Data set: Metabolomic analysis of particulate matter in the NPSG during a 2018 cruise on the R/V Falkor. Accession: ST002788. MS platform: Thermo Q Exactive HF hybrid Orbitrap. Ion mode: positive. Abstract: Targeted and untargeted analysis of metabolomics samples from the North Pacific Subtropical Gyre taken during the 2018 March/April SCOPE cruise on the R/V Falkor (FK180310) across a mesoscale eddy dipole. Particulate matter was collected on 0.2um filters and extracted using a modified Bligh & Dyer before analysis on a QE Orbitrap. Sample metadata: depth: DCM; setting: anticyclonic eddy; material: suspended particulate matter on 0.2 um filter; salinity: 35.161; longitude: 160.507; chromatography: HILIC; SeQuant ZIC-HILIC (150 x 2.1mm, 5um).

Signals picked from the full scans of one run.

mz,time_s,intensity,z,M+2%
99.056,6,7.0e5,-,-
86.061,6,5.1e5,-,-
391.284,7,2.5e6,-,-
299.258,7,6.1e5,-,-
297.242,7,4.6e5,-,-
447.347,7,3.5e5,-,-
269.211,7,3.2e5,-,-
271.227,7,3.1e5,-,-
226.180,8,4.3e6,1,-
119.086,8,1.1e6,-,-
149.023,8,1.1e6,-,-
116.053,8,9.4e5,-,-
288.013,8,7.0e5,-,-
121.040,8,6.6e5,-,-
116.071,8,5.1e5,-,-
74.061,8,4.9e5,-,-
251.981,8,4.8e5,-,-
212.165,8,4.5e5,-,-
245.194,8,4.5e5,-,-
198.185,8,4.0e5,-,-
198.149,8,3.5e5,-,-
99.092,8,3.1e5,-,-
250.178,8,3.0e5,-,-
214.180,8,2.9e5,-,-
72.081,9,1.3e6,-,-
88.076,9,8.9e5,-,-
102.092,9,8.1e5,-,-
122.007,9,6.8e5,-,-
250.892,9,5.0e5,-,-
64.016,9,4.7e5,-,-
282.279,9,4.3e5,1,-
272.970,10,6.1e5,-,-
80.050,13,1.2e6,1,-
70.066,14,3.0e5,-,-
94.066,15,3.5e5,-,-
296.046,67,2.0e6,-,-
304.175,93,1.3e6,1,-
348.202,93,1.0e6,1,-
214.090,97,1.8e6,1,5
118.065,97,1.0e6,1,-
113.060,100,1.8e6,1,-
236.149,100,4.3e5,-,-
228.196,100,4.2e5,1,-
219.123,100,3.1e5,-,-
198.185,105,1.2e6,-,-
171.149,105,3.9e5,-,-
196.170,105,1.1e6,1,-
109.102,107,7.1e5,-,-
172.133,107,6.0e5,-,-
432.280,107,4.3e5,1,-
184.170,108,9.9e5,1,-
388.254,108,9.0e5,1,-
99.092,108,3.0e5,-,-
226.180,109,1.2e6,1,-
244.191,109,9.3e5,1,-
344.228,110,1.6e6,1,-
300.202,113,1.4e6,1,-
283.175,113,7.3e5,1,-
155.107,113,3.6e5,-,-
167.107,114,3.3e5,-,-
239.149,117,1.8e6,1,-
188.958,117,1.4e6,-,-
190.957,117,1.3e6,-,-
256.175,117,7.8e5,-,-
399.911,117,7.0e5,-,-
397.912,117,6.9e5,-,-
100.076,120,1.2e6,1,-
121.101,120,5.6e5,-,-
137.096,121,5.6e5,-,-
171.102,121,3.6e5,-,-
195.123,122,4.5e6,1,6
114.092,122,1.3e6,-,-
212.149,122,7.0e5,-,-
138.091,123,7.4e6,1,-
169.086,123,1.0e6,1,-
95.086,123,8.8e5,-,-
183.102,123,8.5e5,1,-
115.076,123,6.0e5,-,-
227.128,123,5.9e5,-,-
198.149,123,4.3e5,-,-
153.091,123,4.3e5,-,-
141.091,123,3.7e5,-,-
239.139,124,6.2e5,-,-
109.065,124,5.5e5,-,-
165.091,124,3.5e5,-,-
127.075,124,3.0e5,-,-
202.180,125,6.6e5,1,-
153.055,125,3.3e5,-,-
124.087,125,6.8e5,-,-
212.128,125,2.9e5,-,-
152.071,127,2.3e6,1,-
151.097,130,2.4e6,1,-
168.123,130,9.1e5,-,-
124.041,135,9.4e5,1,-
124.076,135,5.3e5,-,-
181.031,135,3.7e5,-,-
206.139,135,3.2e5,-,-
130.086,136,5.1e5,-,-
200.128,136,3.4e5,-,-
182.118,138,1.2e6,1,-
123.055,149,4.2e5,-,-
188.128,168,3.6e5,-,-
144.982,179,4.4e6,1,44
233.915,180,7.1e5,-,-
235.913,180,6.1e5,-,-
121.040,186,2.4e6,1,-
139.050,186,1.6e6,1,-
171.084,189,3.2e6,1,-
153.074,189,2.4e6,1,-
150.113,194,7.6e5,1,-
181.127,207,3.9e5,-,-
268.104,211,1.4e6,1,-
273.089,211,7.8e5,-,-
139.053,228,6.3e5,-,-
138.056,229,4.7e7,1,-
136.062,229,4.8e6,1,-
388.036,229,8.4e5,1,-
137.059,229,7.3e5,-,-
123.100,230,5.3e5,-,-
97.065,237,1.3e6,-,-
181.102,245,6.0e5,-,-
166.086,258,3.9e5,-,-
179.107,258,3.6e5,-,-
99.045,262,4.7e5,-,-
154.053,263,4.9e5,-,-
83.061,285,3.3e6,-,-
116.107,286,3.8e5,-,-
61.040,287,1.0e6,-,-
112.051,289,1.4e6,1,-
137.046,290,7.8e5,-,-
139.075,293,5.9e5,1,-
144.102,299,2.7e6,1,-
132.102,306,6.0e6,1,-
206.139,306,3.7e5,-,-
77.080,308,8.8e5,-,-
76.076,312,2.6e7,-,-
401.125,312,4.4e5,-,-
151.144,312,3.9e5,-,-
130.159,317,1.4e6,1,-
162.112,317,5.3e5,-,-
127.073,322,1.4e6,-,-
112.051,323,1.9e6,1,-
184.064,324,4.7e5,-,-
116.052,324,3.3e5,-,-
181.122,324,3.0e5,-,-
117.049,325,1.2e7,1,2
111.081,325,9.9e5,-,-
233.089,325,4.2e5,-,-
248.149,327,3.4e5,-,-
90.092,328,8.3e5,-,-
318.191,329,4.8e5,-,-
380.228,329,4.4e5,1,-
181.011,330,5.1e7,-,-
180.008,330,1.1e6,-,-
355.934,330,6.2e5,-,-
278.160,330,4.3e5,-,-
362.217,330,3.8e5,-,-
123.081,331,2.6e6,-,-
92.037,331,7.1e5,-,-
312.041,332,1.3e6,-,-
290.160,332,4.0e5,-,-
179.005,333,3.1e6,-,-
182.015,333,1.7e6,1,-
334.186,333,5.9e5,-,-
320.207,333,4.2e5,-,-
233.915,341,4.7e5,-,-
133.099,342,4.4e5,-,-
123.097,343,8.6e5,-,-
141.066,343,7.1e5,-,-
123.100,343,5.6e5,-,-
118.086,344,2.3e8,1,-
124.100,344,3.4e7,-,-
353.936,344,1.4e6,-,-
204.123,344,9.2e5,1,-
378.212,344,3.8e5,-,-
324.202,344,3.2e5,-,-
60.045,346,1.5e6,-,-
122.097,347,6.1e6,-,-
119.083,347,8.7e5,-,-
211.133,347,4.8e5,-,-
262.165,347,4.6e5,-,-
118.123,347,3.9e5,-,-
125.096,347,3.8e5,-,-
120.093,347,3.0e5,-,-
157.097,347,1.4e6,1,-
306.191,347,4.1e5,-,-
322.186,347,3.9e5,-,-
364.233,347,3.4e5,-,-
123.103,347,3.1e5,-,-
392.228,347,3.1e5,1,-
336.202,348,5.9e5,-,-
235.913,348,4.5e5,-,-
292.175,348,3.3e5,-,-
113.108,353,3.1e5,-,-
153.077,355,1.1e6,-,-
160.097,371,1.8e6,1,-
138.055,377,7.6e6,1,-
175.108,389,5.6e5,-,-
186.113,389,3.6e5,-,-
158.081,390,3.1e5,-,-
